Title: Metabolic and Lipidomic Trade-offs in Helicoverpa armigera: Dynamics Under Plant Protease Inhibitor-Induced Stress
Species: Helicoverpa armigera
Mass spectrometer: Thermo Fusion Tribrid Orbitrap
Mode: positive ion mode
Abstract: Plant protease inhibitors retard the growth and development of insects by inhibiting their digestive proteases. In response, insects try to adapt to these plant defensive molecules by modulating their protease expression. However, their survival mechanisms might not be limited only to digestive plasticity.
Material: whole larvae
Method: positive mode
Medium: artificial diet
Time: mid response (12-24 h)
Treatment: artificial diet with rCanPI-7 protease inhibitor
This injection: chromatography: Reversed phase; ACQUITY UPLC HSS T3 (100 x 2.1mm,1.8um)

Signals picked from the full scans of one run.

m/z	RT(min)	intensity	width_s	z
958.733	10.95	2.9e5	9	-
427.251	10.98	5.0e5	10	-
786.499	10.98	3.6e5	7	-
663.544	11.01	9.0e5	10	1
754.535	11.01	5.8e5	10	-
429.372	11.03	5.9e5	14	-
539.503	11.03	4.9e5	10	-
675.543	11.06	1.1e6	24	1
556.530	11.06	3.1e5	8	-
704.522	11.09	6.1e5	19	-
1148.842	11.09	5.6e5	10	-
576.498	11.09	5.2e5	20	-
548.503	11.12	4.9e5	17	-
785.642	11.15	8.0e5	27	-
1173.343	11.15	5.6e5	19	-
202.077	11.15	5.6e5	29	-
445.367	11.15	4.4e5	17	-
740.546	11.18	8.0e5	14	-
770.062	11.18	8.0e5	19	-
882.607	11.18	6.5e5	17	-
1175.861	11.18	6.4e5	22	-
424.451	11.18	6.0e5	10	-
764.804	11.18	3.9e5	14	-
778.110	11.20	7.5e5	20	-
708.577	11.20	6.2e5	15	-
1161.349	11.23	7.8e5	17	2
554.514	11.26	5.6e5	15	-
536.503	11.26	4.5e5	17	-
1175.359	11.29	1.2e6	17	-
700.527	11.29	1.2e6	14	1
579.498	11.29	1.1e6	14	-
705.555	11.29	8.7e5	15	1
463.146	11.29	3.9e5	19	-
739.508	11.29	2.9e5	10	-
793.557	11.32	1.0e6	17	2
809.589	11.32	9.4e5	14	-
744.596	11.32	9.1e5	21	-
1198.355	11.32	6.6e5	19	2
598.540	11.32	5.9e5	14	1
752.660	11.32	5.3e5	12	-
724.528	11.32	2.7e5	10	-
1185.347	11.35	7.9e5	15	2
720.554	11.35	5.7e5	10	-
805.557	11.35	5.4e5	12	-
828.623	11.35	5.1e5	29	-
468.477	11.35	4.2e5	12	-
595.512	11.35	2.9e5	10	-
610.541	11.37	1.1e6	10	-
1174.357	11.37	8.8e5	20	-
612.592	11.37	7.2e5	12	-
874.555	11.37	6.1e5	15	1
584.525	11.37	4.0e5	10	-
810.701	11.40	5.5e5	14	-
813.608	11.43	6.6e5	17	-
822.539	11.43	6.0e5	31	-
832.582	11.43	5.8e5	17	1
557.533	11.43	4.9e5	10	-
587.464	11.43	4.2e5	14	-
702.544	11.43	4.2e5	10	-
692.521	11.43	3.0e5	10	-
309.242	11.43	2.1e5	17	-
611.544	11.46	7.2e5	7	-
556.530	11.46	6.8e5	14	-
738.589	11.46	6.3e5	14	-
769.583	11.46	6.1e5	9	-
739.573	11.46	5.4e5	9	-
790.558	11.46	5.0e5	12	1
502.425	11.46	4.3e5	14	-
535.471	11.46	3.0e5	10	-
510.487	11.46	2.9e5	7	-
547.472	11.46	2.7e5	12	-
446.119	11.46	2.4e5	15	-
802.596	11.49	1.1e6	10	1
868.744	11.49	6.8e5	12	-
281.247	11.49	2.4e5	9	-
415.357	11.49	1.7e5	7	-
263.237	11.49	1.1e5	9	-
748.527	11.52	1.0e6	10	1
560.501	11.52	8.5e5	10	-
577.519	11.52	5.5e5	14	-
711.540	11.52	5.0e5	14	-
497.456	11.52	4.7e5	15	-
640.624	11.52	3.5e5	8	-
573.489	11.52	3.4e5	8	-
490.416	11.52	2.5e5	14	-
319.284	11.52	2.3e5	19	-
944.755	11.55	8.2e5	17	1
746.612	11.55	6.8e5	12	-
532.508	11.55	6.0e5	14	-
550.519	11.55	3.8e5	10	-
544.509	11.55	3.4e5	10	-
655.470	11.57	1.1e6	7	1
591.498	11.57	4.7e5	22	-
926.787	11.57	3.6e5	10	-
603.534	11.60	1.0e6	15	1
410.435	11.60	5.5e5	10	-
487.221	11.63	1.2e6	12	-
493.662	11.63	1.1e6	12	-
431.388	11.63	1.0e6	5	-
490.387	11.63	9.9e5	14	-
613.480	11.66	5.9e5	22	-
768.590	11.66	5.4e5	13	-
984.828	11.66	4.7e5	10	-
583.469	11.66	4.3e5	15	-
731.568	11.66	3.5e5	14	-
207.099	11.66	3.2e5	17	-
430.380	11.69	1.1e6	8	-
280.235	11.69	1.1e6	15	-
490.465	11.69	1.1e6	10	-
552.441	11.69	1.0e6	13	1
516.440	11.69	9.5e5	12	-
788.517	11.69	6.2e5	14	-
532.438	11.69	6.2e5	12	-
691.576	11.71	7.8e5	7	-
597.528	11.71	5.9e5	19	-
490.368	11.71	5.4e5	10	-
416.364	11.71	3.4e5	9	-
537.535	11.74	1.1e6	8	1
768.576	11.74	7.7e5	8	-
511.472	11.74	5.6e5	15	-
719.606	11.77	1.0e6	14	-
553.538	11.77	3.7e5	13	-
796.077	11.80	3.8e5	10	-
751.624	11.80	2.4e5	15	-
663.420	11.83	9.2e5	15	-
740.558	11.83	5.9e5	12	-
1187.749	11.83	5.4e5	9	-
772.077	11.83	3.8e5	9	-
850.554	11.83	2.8e5	10	-
576.535	11.86	8.8e5	15	1
552.535	11.86	7.2e5	20	-
702.544	11.86	6.7e5	10	1
622.540	11.86	5.4e5	22	1
731.545	11.86	3.7e5	15	-
706.496	11.86	3.7e5	7	-
534.524	11.86	3.4e5	10	-
452.482	11.88	6.0e5	14	-
794.606	11.88	3.5e5	24	-
736.543	11.88	2.5e5	8	-
1177.880	11.91	3.2e5	12	-
772.628	11.94	7.5e5	14	-
785.086	11.94	6.0e5	21	-
463.146	11.94	5.7e5	148	-
607.390	11.94	4.7e5	17	-
660.577	11.94	3.5e5	22	-
797.590	11.97	1.1e6	10	2
809.085	11.97	8.0e5	8	-
704.558	11.97	7.1e5	10	1
786.680	11.97	5.8e5	24	-
590.514	11.97	4.0e5	21	-
781.588	11.97	3.7e5	14	-
610.184	11.97	3.6e5	10	-
715.575	11.97	3.3e5	17	-
563.503	12.00	1.1e6	22	-
729.426	12.00	1.1e6	12	1
766.619	12.00	7.6e5	10	1
202.078	12.00	7.0e5	12	-
564.507	12.00	6.8e5	21	-
787.670	12.00	6.6e5	16	-
796.621	12.00	6.0e5	17	1
537.488	12.00	5.7e5	14	-
505.444	12.00	3.2e5	28	-
197.151	12.00	2.6e5	22	-
580.530	12.03	8.4e5	19	1
584.525	12.03	7.5e5	14	1
514.425	12.03	4.7e5	26	-
554.514	12.03	4.1e5	14	-
945.759	12.03	2.0e5	28	-
786.534	12.05	9.5e5	22	1
496.509	12.05	4.0e5	9	-
658.489	12.05	3.4e5	17	-
768.551	12.08	9.9e5	17	1
780.100	12.08	6.9e5	26	-
263.237	12.08	6.7e5	14	-
554.550	12.08	4.5e5	16	-
281.247	12.08	3.8e5	19	-
793.184	12.11	7.3e5	26	-
787.658	12.11	7.0e5	12	-
774.645	12.11	5.4e5	17	1
929.763	12.11	4.1e5	9	-
794.199	12.11	3.7e5	17	-
487.414	12.11	2.9e5	22	-
497.399	12.11	2.5e5	17	-
791.614	12.14	4.0e5	21	-
446.120	12.14	3.0e5	23	-
772.613	12.14	2.7e5	14	-
662.571	12.17	9.5e5	12	1
578.550	12.17	7.1e5	12	1
560.540	12.17	5.9e5	10	1
756.635	12.17	5.5e5	14	-
640.623	12.17	4.9e5	14	-
835.602	12.17	4.6e5	31	-
621.536	12.17	3.8e5	16	-
752.557	12.20	1.1e6	36	-
776.557	12.20	3.3e5	24	-
780.591	12.20	3.1e5	9	-
279.232	12.23	1.2e6	15	1
830.637	12.23	6.7e5	10	1
824.557	12.23	5.9e5	14	-
438.466	12.23	5.2e5	10	-
920.755	12.23	4.4e5	21	-
1181.038	12.23	4.4e5	12	1
599.543	12.23	3.6e5	10	-
709.499	12.23	3.3e5	16	-
918.739	12.23	2.3e5	23	-
780.633	12.26	9.7e5	10	1
598.540	12.26	5.6e5	14	-
946.770	12.26	3.9e5	48	-
796.076	12.26	3.4e5	9	-
850.554	12.26	2.9e5	12	-
944.754	12.26	2.8e5	21	-
708.495	12.26	2.0e5	14	-
798.540	12.26	1.4e5	12	-
838.631	12.29	9.4e5	16	1
589.536	12.29	8.7e5	14	-
794.567	12.29	7.9e5	14	-
755.603	12.29	6.8e5	15	-
657.485	12.29	6.6e5	21	-
778.643	12.29	5.5e5	12	-
781.088	12.29	4.9e5	28	-
870.661	12.29	4.8e5	9	-
1187.750	12.29	4.5e5	30	1
782.663	12.29	4.1e5	14	-
781.557	12.29	4.0e5	14	-
626.535	12.29	3.7e5	12	-
804.550	12.29	2.5e5	21	-
758.650	12.29	1.7e5	7	-
603.496	12.29	1.6e5	10	-
767.603	12.32	1.0e6	12	1
797.613	12.32	9.3e5	10	1
834.598	12.32	7.5e5	26	-
533.476	12.32	4.3e5	23	-
566.524	12.32	4.3e5	16	-
530.456	12.32	3.5e5	28	-
765.642	12.34	2.0e5	16	-
779.603	12.37	6.6e5	23	1
629.512	12.37	6.5e5	12	1
539.503	12.37	5.0e5	14	-
632.559	12.37	5.0e5	12	1
947.773	12.37	4.8e5	7	-
283.263	12.37	4.0e5	12	-
786.534	12.37	3.8e5	7	-
719.605	12.37	3.1e5	21	-
614.548	12.37	2.7e5	9	-
261.221	12.37	1.9e5	19	-
923.774	12.37	1.9e5	19	-
809.615	12.37	1.8e5	9	-
277.216	12.37	1.6e5	20	-
243.211	12.37	1.5e5	9	-
598.577	12.40	1.1e6	12	1
1155.047	12.40	7.9e5	7	1
654.603	12.40	5.8e5	14	1
650.571	12.40	4.6e5	18	1
516.440	12.40	3.6e5	16	-
597.485	12.40	3.6e5	10	-
620.560	12.40	1.1e5	18	-
740.521	12.40	8.4e4	14	-
562.555	12.43	1.1e6	14	1
565.519	12.43	9.2e5	21	-
659.483	12.43	6.1e5	11	1
569.514	12.43	5.5e5	11	1
693.564	12.43	4.3e5	14	1
683.522	12.43	3.1e5	9	-
587.501	12.43	2.1e5	25	-
679.431	12.43	1.9e5	9	-
969.786	12.43	1.7e5	25	-
415.357	12.43	1.7e5	14	-
556.530	12.43	1.4e5	18	-
511.328	12.43	1.3e5	11	-
945.759	12.43	1.2e5	20	-
438.379	12.43	9.7e4	9	-
1181.063	12.46	7.4e5	9	1
856.682	12.46	5.6e5	12	1
685.499	12.46	4.1e5	13	-
922.770	12.46	2.6e5	27	-
874.786	12.46	1.4e5	22	-
532.472	12.49	1.1e6	21	-
688.608	12.49	9.4e5	16	1
480.514	12.49	7.9e5	12	1
633.486	12.49	6.4e5	11	-
684.203	12.49	4.9e5	12	-
800.659	12.49	3.9e5	12	1
808.666	12.49	1.8e5	7	-
517.445	12.49	1.3e5	12	-
768.590	12.49	1.0e5	18	-
874.748	12.49	9.6e4	16	-
515.446	12.52	3.6e5	14	-
552.535	12.52	2.4e5	18	-
548.504	12.52	1.5e5	18	-
876.802	12.52	1.1e5	18	-
540.535	12.52	1.0e5	11	-
756.649	12.55	9.6e5	9	-
711.514	12.55	4.7e5	16	1
579.554	12.55	1.0e5	7	-
582.582	12.58	1.1e6	13	1
659.501	12.58	8.9e5	16	1
638.603	12.58	6.5e5	7	1
341.305	12.58	5.3e5	13	1
826.632	12.58	3.4e5	38	-
876.729	12.58	2.9e5	28	-
524.540	12.58	2.8e5	11	-
797.625	12.58	1.9e5	11	-
482.405	12.58	1.2e5	14	-
900.728	12.58	1.0e5	13	-
669.543	12.61	4.5e5	14	1
748.585	12.61	3.5e5	11	-
756.556	12.61	2.4e5	27	1
307.263	12.61	1.0e5	16	-
668.618	12.64	4.0e5	13	1
931.700	12.64	2.0e5	11	-
733.622	12.67	1.2e6	11	-
822.597	12.67	6.9e5	20	-
606.582	12.67	5.6e5	11	1
588.571	12.67	3.4e5	9	1
811.628	12.67	2.8e5	13	-
666.567	12.67	2.5e5	11	-
802.675	12.67	2.1e5	9	-
802.568	12.67	1.7e5	16	-
659.578	12.67	1.7e5	14	-
800.555	12.67	1.6e5	23	-
634.510	12.67	1.6e5	22	-
656.618	12.67	1.5e5	7	-
726.624	12.67	1.4e5	11	-
953.742	12.67	1.4e5	9	-
995.779	12.67	1.4e5	16	-
600.571	12.67	9.1e4	9	-
933.716	12.70	9.0e5	22	1
789.576	12.70	8.4e5	16	-
197.153	12.70	4.9e5	18	-
826.572	12.70	4.8e5	14	1
782.091	12.70	3.2e5	13	-
197.156	12.70	3.1e5	18	-
795.224	12.70	2.7e5	13	-
646.574	12.70	2.4e5	14	-
197.403	12.70	2.3e5	18	-
658.574	12.70	2.3e5	14	-
633.507	12.70	2.3e5	20	-
634.574	12.70	2.2e5	13	1
740.639	12.70	1.9e5	18	-
782.607	12.70	1.8e5	9	-
1004.767	12.70	1.7e5	11	-
1185.071	12.70	1.6e5	9	1
197.406	12.70	1.5e5	18	-
829.654	12.70	1.5e5	14	-
600.556	12.70	1.3e5	16	-
311.185	12.70	1.3e5	25	-
784.621	12.70	1.2e5	18	-
804.656	12.70	1.1e5	16	-
978.751	12.70	1.1e5	7	-
591.534	12.70	8.6e4	24	-
626.572	12.73	1.0e6	16	1
616.564	12.73	9.8e5	14	1
594.545	12.73	8.5e5	24	-
746.605	12.73	5.1e5	20	1
631.527	12.73	4.4e5	13	-
788.683	12.73	2.9e5	18	-
799.100	12.73	2.1e5	13	-
445.288	12.73	1.7e5	18	-
792.589	12.73	1.1e5	22	-
429.088	12.73	7.4e4	13	-
799.607	12.76	5.9e5	11	2
788.672	12.76	4.6e5	18	-
823.630	12.76	4.1e5	14	1
946.573	12.76	2.1e5	16	-
868.557	12.76	2.0e5	11	1
756.556	12.76	1.9e5	11	-
951.705	12.76	1.2e5	16	-
796.239	12.76	1.0e5	9	-
788.548	12.79	3.4e5	18	1
766.655	12.79	2.8e5	20	1
811.100	12.82	7.1e5	13	1
794.604	12.82	6.5e5	14	1
832.653	12.82	5.7e5	14	1
796.108	12.82	4.2e5	13	2
810.090	12.82	3.2e5	13	-
659.523	12.82	2.2e5	7	1
599.501	12.82	2.1e5	20	-
669.658	12.82	1.4e5	9	-
678.639	12.82	1.4e5	9	-
710.628	12.82	1.4e5	27	-
805.553	12.82	1.3e5	20	-
716.522	12.82	1.1e5	18	-
1190.414	12.82	9.0e4	11	-
809.616	12.82	7.8e4	9	-
762.645	12.85	1.1e6	11	-
849.607	12.85	4.0e5	9	1
701.547	12.85	3.5e5	9	-
823.602	12.85	3.4e5	27	-
354.409	12.85	2.7e5	44	-
862.628	12.85	2.1e5	9	1
897.715	12.85	1.6e5	28	-
280.235	12.85	6.7e4	15	-
652.587	12.88	1.0e6	13	1
626.608	12.88	9.5e5	13	1
768.629	12.88	5.3e5	13	1
466.498	12.88	4.1e5	11	1
595.549	12.88	3.7e5	22	-
568.529	12.88	3.4e5	24	1
660.590	12.88	2.8e5	17	-
907.700	12.88	2.4e5	22	1
